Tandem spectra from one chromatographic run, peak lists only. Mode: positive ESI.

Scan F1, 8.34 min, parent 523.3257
521.3114:100 523.3265:83 184.0733:29 465.2451:17 467.2589:7 466.2538:5 468.2720:2 421.2574:2 275.0937:2 409.1855:2 135.1167:2 91.0542:1 236.0592:1 104.1071:1 86.0955:1 447.2335:1 405.2351:1 284.1132:1 185.0741:1 213.9391:1 192.1795:1 275.9951:1

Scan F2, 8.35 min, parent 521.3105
521.3101:100 184.0738:31 465.2437:15 195.0675:4 466.2480:4 273.9950:2 213.0757:2 223.0569:2 467.2545:2 212.0415:2 273.0158:2 264.2704:2 167.0664:2 185.0750:2 347.1815:2 409.1831:2 391.1833:2 519.4072:2 86.0961:1 151.0739:1 262.2593:1 107.0853:1

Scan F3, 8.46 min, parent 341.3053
184.0742:100 264.2731:25 125.0009:20 86.0947:8 236.2357:8 262.2551:8 98.9862:7 185.0756:7 256.2636:7 263.2550:5 265.2731:4 339.2791:4

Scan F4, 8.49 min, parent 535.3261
535.3231:100 184.0715:15 282.2874:8 479.2609:7 186.9456:5 223.0500:5 420.2351:4 164.0766:4 122.1109:4 363.1647:4 131.0849:4 275.1916:4 283.2960:4

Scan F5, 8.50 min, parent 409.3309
184.0733:100 264.2687:29 124.9999:12 265.2691:10 151.0752:8 185.0779:6 177.0938:5 119.0865:4 262.2520:4 166.9830:4 191.1055:4 193.0071:3 205.1247:3 165.0905:3 139.0744:3 147.0771:3 91.0552:3 109.1047:3 141.9632:2 187.1080:2 186.0779:2 191.1536:2

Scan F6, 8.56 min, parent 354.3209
184.0734:100 264.2679:37 125.0009:15 236.2381:11 265.2739:7 185.0768:5 86.0950:3 262.2528:2 98.9828:2 263.2563:2 109.1011:1 95.0780:1 256.2694:1 91.0546:1

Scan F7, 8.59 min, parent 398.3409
184.0741:100 264.2705:20 115.9649:19 262.2567:13 133.9789:12 125.0015:11 258.0060:10 274.0129:7 237.0594:7 86.0962:6 185.0708:6 222.0464:6 198.0964:6 104.1320:6 121.1052:5 170.0103:5 272.9955:5 250.0892:5 153.0246:5 181.0483:5 188.0227:5 191.1860:5

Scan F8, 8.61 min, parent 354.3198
184.0732:100 264.2691:43 124.9990:20 265.2705:14 236.2354:8 185.0780:7 98.9825:4 86.0955:3 262.2563:3 263.2542:3 127.0007:2 104.1077:2 82.0382:2 94.0671:2 82.0648:2 95.0604:2 174.9976:2 79.0460:2 177.0000:2

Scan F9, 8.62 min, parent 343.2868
184.0731:100 124.9996:32 264.2697:25 262.2477:12 265.2734:11 86.0975:9 82.0669:8 185.0804:6 256.2560:5 236.2344:5 284.2990:5 91.0556:5 102.0860:4 186.0749:4

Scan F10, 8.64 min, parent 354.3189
184.0748:100 264.2688:42 125.0010:26 236.2354:10 265.2703:7 86.0976:6 185.0746:4 96.0840:4 263.2534:3 98.9847:2 133.9594:2 122.0959:2 123.1056:2 184.0287:2

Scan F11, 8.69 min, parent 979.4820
979.4733:100 184.0738:12 147.0463:11 133.0856:5 191.0763:4 166.0984:4 658.2329:3 145.0715:3 89.0593:3

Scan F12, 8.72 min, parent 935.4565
935.4605:100 305.9796:52 147.0460:15 184.0769:12 206.0597:7 193.0653:7 148.0513:6 283.0131:5 307.9763:5 271.0106:5 163.0538:4 304.9507:4 239.0890:4

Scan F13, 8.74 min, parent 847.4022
847.4002:100 184.0730:56 147.0476:6 189.0933:2 145.0715:2 191.0706:2 149.0425:2 845.4429:2 125.0003:2 299.0630:2 604.5315:2 159.1010:2 305.9791:2 289.9893:1 145.1067:1 178.0433:1 570.0502:1 267.2693:1 167.0505:1 365.2671:1

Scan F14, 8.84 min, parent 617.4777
617.4810:100 339.2485:18 264.2642:17 337.2340:10 540.0039:8 282.2828:7 139.0587:6 475.9975:6 265.2672:6 477.9749:6 340.2660:5 615.4600:5 138.0519:5 393.9854:5 204.0848:4 331.9522:4 126.0550:4 144.0679:4 285.9560:3 615.3899:3 205.0926:3 236.2340:3

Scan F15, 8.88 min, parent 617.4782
617.4752:100 264.2681:31 337.2361:29 339.2499:24 138.0554:18 540.0049:11 184.0750:10 265.2703:10 615.4709:7 252.2733:6 204.0861:6 338.2390:5 340.2496:5 282.2764:5 144.0694:4 204.9740:4 477.9862:4 558.0201:3 520.5112:3 475.9752:3 413.9757:3 191.1197:3

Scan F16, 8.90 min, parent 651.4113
651.4089:100 184.0740:17 649.3884:12 595.3397:6 521.2703:4 596.3627:3 185.0675:3 103.0770:2 163.1521:2 492.2800:2

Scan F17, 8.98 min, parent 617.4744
617.4765:100 339.2499:30 337.2343:18 615.4568:16 455.9905:16 540.0097:16 184.0704:14 475.9891:10 264.2635:9 415.9792:8 303.2173:7

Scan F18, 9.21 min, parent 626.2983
623.0355:100 624.0341:35 541.0142:23 540.0046:8 177.1120:8 559.0215:7 622.0184:7 395.9636:6 352.9659:5 479.0014:4 351.9727:4 477.9846:4 622.0911:4 394.9750:4 269.9375:3

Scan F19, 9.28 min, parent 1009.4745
1009.4752:100 147.0474:10 184.0728:8 191.0753:7 405.9151:5 239.1022:5 145.0670:4 189.0938:4 403.9146:3 206.0552:3 192.0712:3 236.1017:3 146.0722:3 195.0494:2 235.0980:2 167.0223:2

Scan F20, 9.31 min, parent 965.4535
965.4462:100 147.0461:21 191.0734:10 177.1136:6 299.0571:6 221.1325:5 430.7203:5 89.0556:5 210.1151:5 233.1183:5 165.0588:5 187.1555:4

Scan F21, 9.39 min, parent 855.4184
184.0733:100 305.9799:95 306.9825:20 147.0476:17 191.0712:16 855.4214:12 225.0423:8 133.0886:8 525.2802:7 299.0624:6 148.0478:6 307.9786:6 89.0602:6 569.3271:5 177.1076:5 429.0836:5 285.0056:5 430.0914:4 235.1049:4 254.1370:4 613.3417:4 356.0721:4

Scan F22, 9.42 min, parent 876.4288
184.0728:100 147.0461:21 876.4230:12 145.0684:12 305.9782:11 185.0744:10 191.0735:8 133.0871:8 189.0966:7 235.0994:6 177.1152:6 165.0599:5 325.0089:5 148.0504:5 225.0445:5 121.0331:4 325.9996:3 184.0351:3 569.3383:3 352.9902:3 103.0237:3 834.4262:3

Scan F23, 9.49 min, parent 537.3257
365.1668:100 253.0432:97 309.1071:95 282.2795:32 366.1719:22 499.2753:17 310.1065:15 421.2266:14 327.1169:13 383.1758:9 147.1193:9 281.2966:8 283.2831:6 264.2677:6 422.2302:6 299.3053:5 271.0563:5 367.1794:5 254.0401:5 284.2992:4 364.1885:3 195.0226:3

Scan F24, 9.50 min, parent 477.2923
253.0429:100 309.1047:55 365.1667:28 147.1156:12 254.0475:10 310.1219:10 91.0516:8 271.0518:7 366.1741:6 253.0002:4

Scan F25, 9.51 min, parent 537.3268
309.1056:100 253.0423:83 365.1686:64 282.2780:40 366.1683:17 499.2782:17 421.2273:12 281.2961:11 283.2781:10 251.0412:9 271.0543:9 310.1069:8 299.3058:7 147.1141:6 307.1064:6 254.0458:5 477.2886:5 252.9950:5 311.2962:5 363.1751:5 365.0976:4 383.1832:4

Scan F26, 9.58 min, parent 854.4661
184.0739:100 305.9807:92 306.9831:15 854.4642:14 185.0742:9 307.9836:8 289.9862:5 283.9960:5 305.9267:4 225.0493:4 283.0227:4 104.1055:3 355.0780:3 600.2307:3

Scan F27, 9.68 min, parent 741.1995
299.0634:100 239.0951:46 167.0543:38 359.0240:33 225.0433:28 184.0734:23 599.5045:23 355.0694:20 344.9754:19 415.0324:18 300.0624:18 313.2733:14 301.0610:12 360.0286:11 600.5071:11 281.0489:10 203.1772:10 149.0451:9 429.0872:9 285.0044:8 356.0757:7 603.5365:7

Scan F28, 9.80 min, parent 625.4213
622.0314:100 623.0327:33 540.0073:13 477.9901:6 541.0102:5 558.0206:5 475.9912:4 393.9749:3 455.9849:3 478.9896:3 413.9809:2 415.9810:2 476.9943:2 351.9579:2 331.1268:2 457.9835:1 291.9370:1 559.0214:1 333.9456:1 292.9211:1 387.1948:1 395.9716:1

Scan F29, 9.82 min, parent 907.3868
907.3834:100 147.0459:26 305.9780:21 283.0218:10 251.0613:9 603.5230:7 177.1103:7 184.0736:6 437.2329:6 133.0788:6 191.0708:6 904.4851:6 355.0670:5 225.0389:5 641.4017:5 299.0648:5 905.3541:5 103.0220:5 148.0473:4 146.0701:4 544.9143:4 191.1162:4

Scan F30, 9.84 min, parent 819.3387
819.3391:100 184.0725:65 185.0763:9 147.0475:6 189.0896:5 186.0752:4 191.0718:4 184.0284:3 299.0682:3 146.9833:3 145.0710:3 300.0639:3

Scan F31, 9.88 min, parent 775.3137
184.0739:100 385.2750:52 386.2770:17 387.2918:9 119.0861:7 189.0897:6 120.9668:6 133.1052:6 390.2720:5 392.2839:5 157.1044:5 185.0742:5 292.3055:4 135.1208:4 95.0832:4 91.0562:4 184.0188:4 307.2995:4 631.5298:3 171.1064:3 223.0644:3 107.0850:3

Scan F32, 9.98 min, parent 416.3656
151.0746:100 191.1065:35 150.0666:21 416.3656:18 152.0805:16 177.0917:10 122.0729:8 123.0784:5 205.1270:4 163.0742:4 135.0800:3 173.1004:3 192.1104:3 153.0795:3 176.0844:3 164.0913:2 165.0881:2 137.0466:2 178.1000:2 136.0932:1 164.1108:1

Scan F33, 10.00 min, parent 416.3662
151.0750:100 150.0679:27 191.1092:20 152.0797:15 416.3663:8 192.1120:8 177.0937:8 122.0730:4 135.0822:4 123.0753:3 175.1086:3 163.1175:3 193.1572:3 176.0901:3 202.1315:3 163.0772:2 150.0353:2 184.0823:2 205.1246:2 382.2084:2

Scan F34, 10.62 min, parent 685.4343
685.4407:100 184.0736:2 267.1622:2

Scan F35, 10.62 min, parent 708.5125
495.2663:100 551.3251:91 607.3907:83 552.3357:45 663.4472:40 608.3958:32 664.4621:23 439.2030:21 496.2667:17 497.2666:14 609.3963:13 440.1971:7 640.5007:5 551.2520:5 665.4813:5 608.3127:4 184.0757:4 664.3379:4 554.3323:3

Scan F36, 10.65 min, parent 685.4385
685.4371:100 685.2990:2 685.1926:1

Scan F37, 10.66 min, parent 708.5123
551.3307:100 495.2668:91 607.3922:83 663.4533:42 552.3344:39 608.3978:35 496.2700:34 664.4599:22 439.2011:18 609.3977:7 383.1414:6 665.4543:6 497.2709:6 553.3399:6 440.2037:4 184.0735:3 495.1776:2 441.2133:2 663.3391:2 639.4876:2 663.3730:2 496.1978:2

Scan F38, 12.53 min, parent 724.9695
701.9493:100 703.9482:44 683.9396:23 681.9496:18 711.9561:15 582.0202:15 702.9551:14 685.9476:10 622.0249:9 663.9446:7 602.0133:7 713.9417:7 684.9337:5 661.9455:5 712.9478:5 619.9323:5 561.9959:4 701.8447:4 704.9606:4 582.9962:3 681.8833:3 724.9681:3

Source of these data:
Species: Homo sapiens
Mass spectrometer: maXis
This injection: material: plasma
Title: S aureus infection biomarkers
Keywords: GNPS, Metabolomics, plasma, human
